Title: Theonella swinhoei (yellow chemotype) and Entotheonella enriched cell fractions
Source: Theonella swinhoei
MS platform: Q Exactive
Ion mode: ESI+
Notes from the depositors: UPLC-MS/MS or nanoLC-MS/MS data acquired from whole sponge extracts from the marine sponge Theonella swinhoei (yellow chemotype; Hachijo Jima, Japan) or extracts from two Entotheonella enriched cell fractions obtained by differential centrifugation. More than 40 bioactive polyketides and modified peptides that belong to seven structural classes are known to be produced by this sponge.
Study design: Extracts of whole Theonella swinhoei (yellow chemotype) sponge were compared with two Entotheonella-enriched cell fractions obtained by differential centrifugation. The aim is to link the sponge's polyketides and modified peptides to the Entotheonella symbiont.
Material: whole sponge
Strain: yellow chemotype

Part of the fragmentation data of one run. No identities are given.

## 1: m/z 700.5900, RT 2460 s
> 149.0233|100
> 150.0266|8
> 167.0339|9
> 310.3100|12
> 312.3258|12
> 341.3049|3

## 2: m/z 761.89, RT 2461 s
> 157.1223|5
> 167.0339|4
> 175.1329|15
> 233.1745|6
> 329.1765|4
> 338.1949|4
> 339.1971|4
> 341.3046|13
> 356.2112|8
> 357.2086|15
> 375.2205|4
> 393.2970|100
> 401.2840|4
> 493.2739|4

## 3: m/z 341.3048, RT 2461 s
> 55.0551|9
> 57.0343|29
> 57.0707|100
> 67.0550|14
> 69.0706|20
> 71.0862|85
> 81.0705|21
> 83.0862|19
> 85.1018|49
> 95.0861|40
> 97.1015|13
> 109.1015|22
> 111.1170|9
> 341.3045|11

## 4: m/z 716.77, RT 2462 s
> 149.0233|18
> 175.1330|4
> 227.2004|3
> 249.2572|3
> 267.2680|12
> 285.2785|12
> 341.3047|100
> 342.3079|20

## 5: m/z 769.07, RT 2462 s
> 167.0338|100
> 168.0372|16
> 171.1379|7
> 175.1331|11
> 199.1692|17
> 227.2003|20
> 233.1741|6
> 255.2316|8
> 301.1405|20
> 338.1900|7
> 341.3048|15
> 353.1276|8
> 357.2082|13
> 413.2660|81

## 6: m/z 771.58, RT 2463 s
> 175.1331|4
> 189.0158|5
> 301.1407|26
> 302.1441|5
> 341.3040|4
> 357.2077|6
> 413.2659|100
> 414.2693|28
> 415.2713|4

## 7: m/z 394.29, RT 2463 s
> 57.0707|12
> 71.0863|15
> 72.0896|4
> 149.0233|100
> 150.0267|57
> 151.0283|7

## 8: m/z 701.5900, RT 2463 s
> 149.0233|100
> 150.0266|11
> 167.0338|9
> 310.3101|11
> 312.3257|20
> 313.3288|4

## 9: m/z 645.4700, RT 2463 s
> 149.0233|89
> 157.1220|19
> 165.9708|19
> 175.1328|36
> 193.9660|77
> 211.9766|100
> 242.0018|25
> 269.9964|18
> 284.2940|45
> 285.2976|26
> 288.0808|22
> 306.0908|22
> 324.1005|34
> 338.1322|23

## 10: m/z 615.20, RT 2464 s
> 149.0231|73
> 263.0571|38
> 306.1018|52
> 307.1000|56
> 316.0137|64
> 317.0112|54
> 319.0105|60
> 323.9826|34
> 324.9796|43
> 341.9926|100
> 342.9908|83
> 344.9901|51
> 350.0925|35
> 437.1064|38

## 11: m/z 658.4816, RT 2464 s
> 227.2003|64
> 228.2032|15
> 233.1745|100
> 235.9769|12
> 251.1848|13
> 284.2946|22
> 291.2161|20
> 341.3051|27
> 359.0276|12
> 389.2489|13
> 447.2920|14
> 505.3340|12
> 563.3737|13
> 621.4149|19

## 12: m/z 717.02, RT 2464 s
> 149.0233|14
> 175.1330|4
> 249.2575|4
> 267.2679|13
> 285.2785|11
> 341.3047|100
> 342.3079|22

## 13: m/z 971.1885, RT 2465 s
> 149.0234|100
> 150.0266|9
> 167.0339|8
> 227.2004|5
> 319.0109|7
> 339.1973|19
> 342.9900|6
> 344.9903|6
> 357.2083|68
> 358.2113|16
> 375.2190|14
> 505.2245|31
> 506.2276|10
> 617.3500|7

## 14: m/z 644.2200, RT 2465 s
> 149.0234|34
> 157.1223|13
> 175.1330|28
> 193.9661|53
> 211.9766|87
> 242.0025|23
> 269.9966|16
> 284.2946|100
> 285.2981|27
> 285.9918|15
> 288.0801|15
> 306.0903|24
> 323.0937|23
> 324.1008|24

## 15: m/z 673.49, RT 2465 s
> 227.2004|11
> 233.1745|5
> 284.2944|100
> 285.2978|16

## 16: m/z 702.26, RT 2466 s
> 149.0233|100
> 150.0266|12
> 167.0339|8
> 175.1331|3
> 310.3102|11
> 312.3257|23
> 313.3287|5

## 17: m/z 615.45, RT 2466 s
> 149.0233|82
> 263.0574|37
> 306.1015|37
> 307.0998|58
> 316.0135|43
> 317.0111|52
> 319.0111|76
> 324.9787|46
> 341.9925|83
> 342.9904|100
> 344.9902|73
> 350.0914|36
> 351.0887|44
> 437.1059|37

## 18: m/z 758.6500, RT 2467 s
> 157.1220|33
> 175.1328|100
> 227.2006|16
> 233.1745|54
> 241.1796|30
> 259.1905|24
> 338.1913|38
> 339.1966|27
> 341.3043|63
> 356.2113|54
> 357.2089|67
> 374.2226|22
> 375.2186|22
> 412.2373|29

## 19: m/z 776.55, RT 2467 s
> 167.0338|100
> 175.1327|3
> 241.1800|22
> 259.1896|15
> 279.1577|3
> 317.0116|4
> 319.0098|6
> 339.1971|15
> 344.9901|6
> 357.2076|37
> 358.2117|11
> 375.2199|12
> 505.2252|18
> 506.2270|6

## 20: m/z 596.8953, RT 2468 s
> 87.0446|5
> 105.0339|11
> 117.0915|5
> 149.0233|100
> 150.0268|9
> 167.0338|6
> 319.0106|3
> 339.1974|13
> 342.9898|5
> 357.2083|47
> 358.2115|10
> 375.2192|16
> 376.2226|4
> 505.2226|6

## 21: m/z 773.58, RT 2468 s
> 171.0051|3
> 175.1328|6
> 189.0161|6
> 233.1746|4
> 301.1407|29
> 302.1445|7
> 339.1970|4
> 357.2082|13
> 375.2191|4
> 413.2658|100
> 414.2691|38
> 415.2723|7
> 505.2242|6

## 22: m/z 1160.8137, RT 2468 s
> 105.0339|5
> 149.0233|23
> 211.9763|5
> 301.1401|5
> 337.1790|4
> 339.1974|22
> 341.3046|8
> 357.2082|100
> 358.2115|20
> 375.2189|34
> 376.2211|7
> 413.2672|10
> 447.1491|5
> 505.2247|7

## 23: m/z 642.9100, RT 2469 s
> 149.0233|29
> 175.1329|24
> 193.9661|65
> 211.9766|94
> 242.0023|22
> 269.9965|19
> 284.2946|100
> 285.2981|23
> 285.9911|17
> 288.0800|20
> 306.0906|25
> 323.0936|22
> 324.1006|30
> 338.1327|18

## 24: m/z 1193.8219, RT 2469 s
> 149.0233|44
> 150.0266|14
> 151.0282|3
> 167.0338|5
> 171.0051|10
> 189.0157|13
> 301.1406|45
> 302.1439|7
> 413.2657|100
> 414.2689|25

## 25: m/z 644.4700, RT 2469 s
> 193.9662|63
> 211.9765|73
> 233.1742|14
> 242.0027|14
> 269.9968|16
> 284.2945|100
> 285.2983|23
> 285.9913|21
> 288.0799|16
> 306.0907|24
> 323.0930|19
> 324.1005|31
> 338.1315|15
> 642.4631|16

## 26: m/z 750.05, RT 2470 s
> 227.2003|32
> 233.1744|17
> 255.2315|16
> 291.2155|4
> 341.3047|6
> 357.2078|6
> 393.2970|100
> 394.3016|6
> 416.1468|8
> 457.2644|4
> 747.5972|5

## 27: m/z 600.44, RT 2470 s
> 175.1330|43
> 263.0575|49
> 291.0878|32
> 319.0106|97
> 321.0061|44
> 326.9790|35
> 337.0215|33
> 344.9897|91
> 346.9852|39
> 357.2082|100
> 358.2108|83
> 375.2189|36
> 457.1148|36
> 506.2268|33

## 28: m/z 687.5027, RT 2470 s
> 233.1748|55
> 245.2265|40
> 263.2368|43
> 285.0095|22
> 298.2737|23
> 298.3097|100
> 299.2566|26
> 341.3047|82
> 355.0694|26
> 359.0279|39
> 360.0277|26
> 361.0280|18
> 685.4865|78
> 687.4929|24

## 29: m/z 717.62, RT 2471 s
> 149.0233|13
> 249.2572|4
> 267.2679|13
> 285.2784|12
> 341.3046|100
> 342.3078|24

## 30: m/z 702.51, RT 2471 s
> 149.0233|100
> 150.0266|12
> 167.0339|9
> 310.3101|7
> 312.3257|24
> 313.3294|5

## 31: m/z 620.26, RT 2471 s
> 149.0233|38
> 175.1329|39
> 193.9660|69
> 199.1693|60
> 211.9765|100
> 227.2004|69
> 242.0023|47
> 269.9967|23
> 285.9913|30
> 288.0798|22
> 306.0905|32
> 323.0937|48
> 324.1012|38
> 338.1323|37

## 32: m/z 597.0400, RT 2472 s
> 149.0234|100
> 150.0268|9
> 167.0338|5
> 307.1002|5
> 319.0110|5
> 329.0493|6
> 339.1966|17
> 342.9894|6
> 344.9906|5
> 357.2083|67
> 358.2114|14
> 375.2185|22
> 376.2230|5
> 505.2249|15

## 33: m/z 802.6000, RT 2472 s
> 167.0339|8
> 171.0052|3
> 189.0158|5
> 301.1407|28
> 302.1440|3
> 357.2080|8
> 413.2659|100
> 414.2691|20

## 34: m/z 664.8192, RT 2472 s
> 149.0235|53
> 157.1223|25
> 171.1380|39
> 175.1329|57
> 199.1693|89
> 200.1727|15
> 227.2005|100
> 228.2040|18
> 233.1743|22
> 255.2316|52
> 256.2354|13
> 274.2737|10
> 285.0095|10
> 359.0280|36

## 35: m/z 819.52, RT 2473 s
> 175.1329|35
> 193.9661|35
> 211.9765|50
> 242.0024|21
> 301.1406|27
> 306.0907|17
> 323.0933|25
> 324.1004|21
> 427.2451|59
> 428.2491|17
> 429.2610|100
> 430.2646|30
> 493.2738|35
> 817.5636|46

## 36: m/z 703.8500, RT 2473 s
> 149.0234|100
> 150.0266|27
> 157.1223|5
> 167.0339|8
> 175.1329|12
> 233.1746|5
> 285.0095|8
> 299.0615|8
> 310.3102|5
> 311.3138|5
> 312.3257|68
> 313.3289|18
> 355.0693|8
> 359.0283|9

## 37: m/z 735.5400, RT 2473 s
> 157.1225|3
> 175.1329|8
> 227.2005|3
> 233.1747|3
> 267.2680|23
> 268.2714|5
> 285.2785|9
> 341.3048|100
> 342.3080|27
> 343.3110|4

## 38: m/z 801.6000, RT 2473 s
> 167.0339|46
> 168.0371|13
> 189.0158|3
> 301.1400|27
> 339.1969|4
> 357.2068|14
> 413.2661|100
> 505.2221|3

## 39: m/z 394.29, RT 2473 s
> 57.0707|12
> 71.0863|14
> 72.0896|4
> 149.0234|100
> 150.0267|58
> 151.0283|8

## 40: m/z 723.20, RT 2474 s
> 150.0268|5
> 157.1223|11
> 167.0340|8
> 171.1379|33
> 175.1329|26
> 199.1693|87
> 200.1724|6
> 227.2004|100
> 228.2038|9
> 233.1746|12
> 255.2316|44
> 256.2350|5
> 413.2667|9
> 414.2682|3

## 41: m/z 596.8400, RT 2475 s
> 149.0233|100
> 150.0267|8
> 167.0339|7
> 319.0103|5
> 329.0497|7
> 339.1971|19
> 342.9902|6
> 357.2082|61
> 358.2110|15
> 375.2188|23
> 376.2234|6
> 441.1746|5
> 505.2242|14
> 506.2288|5

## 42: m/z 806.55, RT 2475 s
> 171.0053|6
> 189.0160|10
> 301.1405|41
> 302.1439|20
> 306.1012|4
> 316.0125|5
> 341.9926|8
> 357.2093|4
> 413.2657|100
> 414.2689|96
> 415.2723|22
> 416.2729|3

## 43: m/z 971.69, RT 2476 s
> 149.0233|100
> 150.0266|9
> 167.0338|8
> 319.0108|7
> 339.1974|20
> 340.2008|5
> 342.9901|6
> 344.9902|6
> 357.2082|70
> 358.2112|16
> 375.2189|15
> 505.2243|30
> 506.2274|11
> 617.3499|8

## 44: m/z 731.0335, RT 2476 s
> 227.1999|12
> 233.1747|69
> 234.1778|11
> 291.2166|15
> 299.0612|11
> 307.2627|12
> 338.3417|30
> 339.3436|30
> 341.3047|100
> 342.3070|24
> 357.2083|13
> 359.0275|11
> 413.2666|32
> 729.5105|56

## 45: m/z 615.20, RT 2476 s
> 149.0234|76
> 193.9776|32
> 306.1019|51
> 307.0997|45
> 316.0134|56
> 317.0118|43
> 319.0109|59
> 324.1119|32
> 324.9799|34
> 341.9928|100
> 342.9912|64
> 344.9902|51
> 350.0923|31
> 351.0891|31

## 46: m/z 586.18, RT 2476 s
> 175.1329|65
> 217.9985|26
> 218.9947|32
> 227.2005|100
> 233.1746|23
> 330.1229|40
> 331.1207|39
> 339.1965|25
> 357.2083|92
> 358.2119|19
> 375.2188|30
> 485.2552|22
> 505.2240|25
> 584.4818|22

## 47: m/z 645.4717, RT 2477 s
> 149.0233|80
> 157.1224|20
> 175.1327|48
> 193.9660|65
> 211.9765|100
> 212.9798|19
> 242.0021|26
> 269.9968|20
> 284.2944|19
> 285.2988|17
> 288.0807|18
> 306.0900|23
> 323.0935|23
> 324.0997|33

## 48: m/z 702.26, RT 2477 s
> 149.0233|100
> 150.0266|11
> 167.0339|9
> 310.3105|4
> 312.3257|16
> 313.3289|4
> 359.0284|4

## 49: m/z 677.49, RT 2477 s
> 197.1536|20
> 227.2005|78
> 233.1746|78
> 234.1774|16
> 235.9765|19
> 251.1844|14
> 284.2945|100
> 285.2982|66
> 288.2887|39
> 291.2128|15
> 341.3048|26
> 348.1010|19
> 359.0268|14
> 393.2969|13

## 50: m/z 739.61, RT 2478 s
> 157.1222|5
> 167.0338|21
> 175.1327|14
> 193.9659|4
> 211.9763|8
> 227.2002|14
> 233.1744|8
> 310.1585|12
> 329.1774|7
> 347.1876|4
> 381.2969|100
> 382.3004|25
> 477.1939|6
> 737.4987|4

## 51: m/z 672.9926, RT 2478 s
> 227.2003|30
> 228.2040|5
> 233.1745|9
> 284.2944|100
> 285.2985|10
> 341.3045|8

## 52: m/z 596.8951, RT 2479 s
> 87.0444|3
> 105.0338|10
> 117.0914|5
> 149.0233|100
> 150.0264|9
> 167.0338|7
> 329.0497|4
> 339.1972|14
> 342.9898|4
> 357.2081|47
> 358.2112|9
> 375.2185|16
> 376.2220|4
> 505.2243|7

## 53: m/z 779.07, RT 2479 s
> 167.0338|100
> 168.0371|8
> 175.1329|3
> 241.1796|18
> 259.1899|15
> 357.2076|9
> 375.2179|3

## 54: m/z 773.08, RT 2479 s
> 171.0051|3
> 175.1328|6
> 189.0157|5
> 301.1406|28
> 302.1438|7
> 357.2083|4
> 413.2657|100
> 414.2691|34
> 415.2726|5

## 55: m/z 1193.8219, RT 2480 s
> 149.0233|71
> 150.0266|22
> 151.0282|5
> 167.0338|8
> 171.0051|9
> 189.0157|13
> 301.1405|45
> 302.1437|7
> 413.2657|100
> 414.2690|24

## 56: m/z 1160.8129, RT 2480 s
> 149.0233|32
> 150.0268|5
> 211.9765|5
> 301.1405|10
> 337.1798|5
> 339.1971|21
> 340.2000|5
> 341.3040|7
> 357.2082|100
> 358.2112|22
> 375.2188|36
> 376.2217|7
> 413.2660|21
> 505.2237|8

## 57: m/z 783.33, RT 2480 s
> 281.1721|5
> 301.1405|13
> 353.1273|4
> 357.2076|3
> 393.2969|100
> 394.3006|25
> 413.2657|44
> 414.2697|12

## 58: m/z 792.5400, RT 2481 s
> 149.0233|100
> 150.0266|10
> 167.0339|7
> 263.0572|5
> 319.0107|9
> 339.1974|17
> 344.9900|7
> 357.2082|62
> 358.2114|14
> 375.2189|18
> 376.2224|4
> 457.1151|4
> 505.2244|15
> 506.2285|5

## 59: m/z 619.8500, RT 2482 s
> 149.0233|32
> 175.1329|39
> 193.9661|75
> 199.1693|42
> 211.9765|100
> 227.2003|48
> 242.0021|38
> 255.2315|26
> 269.9967|25
> 285.9913|28
> 306.0902|36
> 323.0938|47
> 324.1011|37
> 338.1320|38

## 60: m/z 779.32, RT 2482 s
> 167.0339|100
> 168.0371|8
> 175.1316|7
> 241.1791|18
> 259.1906|16
> 357.2070|4

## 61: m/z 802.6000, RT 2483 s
> 167.0339|10
> 168.0373|4
> 171.0055|3
> 189.0159|6
> 301.1407|30
> 302.1438|4
> 357.2080|7
> 413.2659|100
> 414.2693|21

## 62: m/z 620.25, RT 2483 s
> 149.0231|25
> 175.1329|31
> 193.9661|78
> 199.1692|35
> 211.9765|100
> 227.2003|38
> 242.0020|41
> 255.2321|27
> 269.9969|23
> 285.9916|26
> 306.0906|31
> 323.0939|51
> 324.1004|32
> 338.1322|35

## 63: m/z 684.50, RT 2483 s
> 149.0233|100
> 157.1223|18
> 167.0340|9
> 175.1329|40
> 199.1692|10
> 225.0431|11
> 227.2002|14
> 233.1747|21
> 285.0092|16
> 299.0614|11
> 355.0696|11
> 359.0279|35
> 360.0283|10
> 372.8937|13

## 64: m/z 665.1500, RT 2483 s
> 149.0233|51
> 157.1223|18
> 171.1378|36
> 175.1328|46
> 199.1692|84
> 200.1725|14
> 227.2004|100
> 228.2034|17
> 233.1745|17
> 255.2315|47
> 256.2350|9
> 274.2737|11
> 285.0090|8
> 359.0276|34

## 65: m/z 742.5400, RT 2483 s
> 157.1223|16
> 175.1329|45
> 211.9767|19
> 227.2005|14
> 233.1746|20
> 299.0614|17
> 301.1408|27
> 310.1591|16
> 329.1772|20
> 341.3047|12
> 381.2972|34
> 382.3006|32
> 413.2661|100
> 414.2692|21

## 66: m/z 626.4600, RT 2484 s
> 149.0234|76
> 150.0267|7
> 157.1224|26
> 167.0339|8
> 175.1329|62
> 211.9760|7
> 223.0640|6
> 227.2004|100
> 233.1745|23
> 249.9562|11
> 285.0091|13
> 299.0613|9
> 355.0697|16
> 359.0276|8

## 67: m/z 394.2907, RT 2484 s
> 57.0707|11
> 71.0863|14
> 72.0896|4
> 149.0234|100
> 150.0267|55
> 151.0283|7

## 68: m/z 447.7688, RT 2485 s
> 71.0863|100
> 73.0475|14
> 91.0581|11
> 105.0339|11
> 149.0233|31
> 165.9711|7
> 167.0556|8
> 193.9660|32
> 207.0653|10
> 211.9764|48
> 242.0026|13
> 269.9966|7
> 323.0936|9
> 359.0278|7

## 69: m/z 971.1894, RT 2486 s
> 149.0234|100
> 150.0267|9
> 167.0340|8
> 319.0110|7
> 339.1973|19
> 342.9902|5
> 344.9900|6
> 357.2084|67
> 358.2115|16
> 375.2191|16
> 437.1049|4
> 505.2247|30
> 506.2280|10
> 617.3506|7

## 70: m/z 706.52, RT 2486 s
> 199.1693|83
> 200.1724|9
> 227.2004|100
> 228.2038|11
> 233.1746|20
> 255.2316|49
> 312.3268|7
> 313.3293|8
> 316.3205|7
> 341.3046|25
> 355.0698|8
> 357.0675|7
> 359.0273|7
> 361.0258|7

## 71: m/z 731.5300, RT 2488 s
> 227.2010|17
> 233.1747|98
> 291.2170|22
> 299.0603|15
> 338.3411|38
> 339.3446|42
> 341.3049|100
> 342.3063|21
> 357.2098|23
> 359.0274|18
> 413.2664|32
> 477.2059|19
> 729.5109|87
> 731.5231|25

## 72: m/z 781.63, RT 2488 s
> 167.0339|18
> 168.0372|3
> 175.1328|3
> 241.1790|3
> 281.1708|4
> 301.1409|11
> 357.2079|6
> 393.2972|100
> 413.2659|43

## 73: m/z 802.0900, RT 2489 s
> 167.0338|28
> 168.0371|8
> 171.0052|3
> 189.0158|4
> 301.1406|26
> 353.1248|4
> 357.2083|7
> 413.2658|100
> 414.2683|3

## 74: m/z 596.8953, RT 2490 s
> 105.0339|9
> 149.0233|100
> 150.0266|8
> 167.0337|6
> 311.0400|4
> 329.0504|8
> 339.1972|13
> 342.9902|4
> 357.2082|48
> 358.2110|12
> 375.2191|15
> 376.2212|4
> 441.1757|5
> 505.2237|6

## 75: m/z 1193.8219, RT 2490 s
> 149.0233|34
> 150.0267|10
> 167.0339|4
> 171.0052|10
> 189.0157|13
> 301.1407|47
> 302.1438|8
> 413.2659|100
> 414.2692|25

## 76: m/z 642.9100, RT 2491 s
> 149.0233|21
> 165.9711|15
> 175.1330|28
> 193.9661|73
> 211.9766|100
> 242.0025|26
> 269.9967|24
> 284.2943|24
> 285.9916|18
> 288.0798|25
> 306.0905|32
> 323.0938|29
> 324.1009|35
> 338.1332|23

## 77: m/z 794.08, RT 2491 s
> 167.0339|12
> 227.2001|9
> 263.0575|9
> 319.0106|20
> 339.1973|31
> 344.9895|20
> 357.2081|100
> 358.2112|27
> 375.2188|30
> 457.1152|12
> 505.2244|36
> 506.2282|12
> 569.2415|9
> 617.3506|9

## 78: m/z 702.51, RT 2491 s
> 149.0234|100
> 150.0267|12
> 167.0339|9
> 175.1329|4
> 285.0098|4
> 299.0617|4
> 312.3258|19
> 313.3289|4
> 355.0694|4
> 359.0281|4

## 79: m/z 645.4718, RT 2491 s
> 149.0233|57
> 157.1222|27
> 175.1329|69
> 193.9662|74
> 211.9766|100
> 212.9801|22
> 233.1744|21
> 242.0020|22
> 269.9967|21
> 288.0802|22
> 306.0902|25
> 323.0933|20
> 324.0997|33
> 338.1327|18

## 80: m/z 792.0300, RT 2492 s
> 167.0342|12
> 263.0564|6
> 319.0110|13
> 338.1902|7
> 339.1975|28
> 340.2009|6
> 342.9901|8
> 344.9904|10
> 357.2083|100
> 358.2109|23
> 375.2192|29
> 505.2242|41
> 506.2284|13
> 617.3498|9

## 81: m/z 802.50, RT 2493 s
> 167.0338|11
> 168.0370|4
> 189.0156|4
> 301.1404|30
> 357.2083|8
> 413.2656|100
> 414.2691|19

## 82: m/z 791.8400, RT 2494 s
> 167.0339|13
> 175.1329|7
> 319.0112|11
> 338.1892|7
> 339.1971|31
> 340.2008|8
> 342.9901|8
> 344.9900|12
> 357.2081|100
> 358.2112|22
> 375.2189|31
> 505.2246|44
> 506.2277|12
> 617.3512|11

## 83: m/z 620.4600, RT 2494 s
> 149.0233|26
> 171.1377|28
> 175.1329|23
> 193.9660|72
> 199.1692|28
> 211.9766|100
> 227.2005|31
> 242.0024|42
> 255.2316|43
> 285.9913|30
> 306.0906|34
> 323.0938|47
> 324.1008|31
> 338.1324|37

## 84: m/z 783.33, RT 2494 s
> 281.1721|4
> 301.1406|11
> 353.1275|4
> 393.2970|100
> 394.3004|26
> 413.2658|47
> 414.2693|13

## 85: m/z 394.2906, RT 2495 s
> 57.0707|11
> 71.0863|14
> 72.0896|4
> 149.0234|100
> 150.0267|53
> 151.0283|7

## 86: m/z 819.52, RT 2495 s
> 175.1327|35
> 193.9663|66
> 211.9765|72
> 242.0024|43
> 285.9908|27
> 301.1394|22
> 306.0893|38
> 323.0929|42
> 324.1003|38
> 418.2146|21
> 427.2435|46
> 429.2606|100
> 430.2644|31
> 493.2723|27

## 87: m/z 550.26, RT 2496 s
> 149.0233|9
> 165.9712|14
> 181.9661|16
> 211.9765|15
> 221.9608|100
> 222.9643|13
> 239.9713|66
> 246.0331|10
> 248.9478|15
> 265.9498|10
> 266.9583|78
> 267.9615|10
> 283.9610|11
> 288.0805|16

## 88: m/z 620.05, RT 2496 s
> 149.0231|37
> 171.1379|36
> 175.1331|32
> 193.9659|74
> 199.1693|33
> 211.9764|100
> 242.0019|43
> 255.2317|47
> 269.9966|31
> 285.9917|32
> 306.0899|37
> 323.0937|44
> 324.1005|32
> 338.1323|40

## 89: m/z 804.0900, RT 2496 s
> 171.0055|3
> 189.0159|5
> 301.1406|33
> 302.1437|6
> 357.2071|5
> 413.2657|100
> 414.2690|32
> 415.2710|4

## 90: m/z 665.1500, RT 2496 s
> 149.0234|74
> 157.1224|29
> 171.1379|38
> 175.1328|72
> 199.1693|88
> 200.1720|12
> 225.0427|10
> 227.2004|100
> 228.2037|21
> 233.1747|28
> 255.2315|49
> 256.2346|11
> 274.2733|11
> 359.0280|47

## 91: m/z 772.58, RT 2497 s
> 171.0052|4
> 175.1328|5
> 189.0157|5
> 301.1406|31
> 302.1443|6
> 341.3058|3
> 357.2086|4
> 413.2658|100
> 414.2692|33
> 415.2723|6
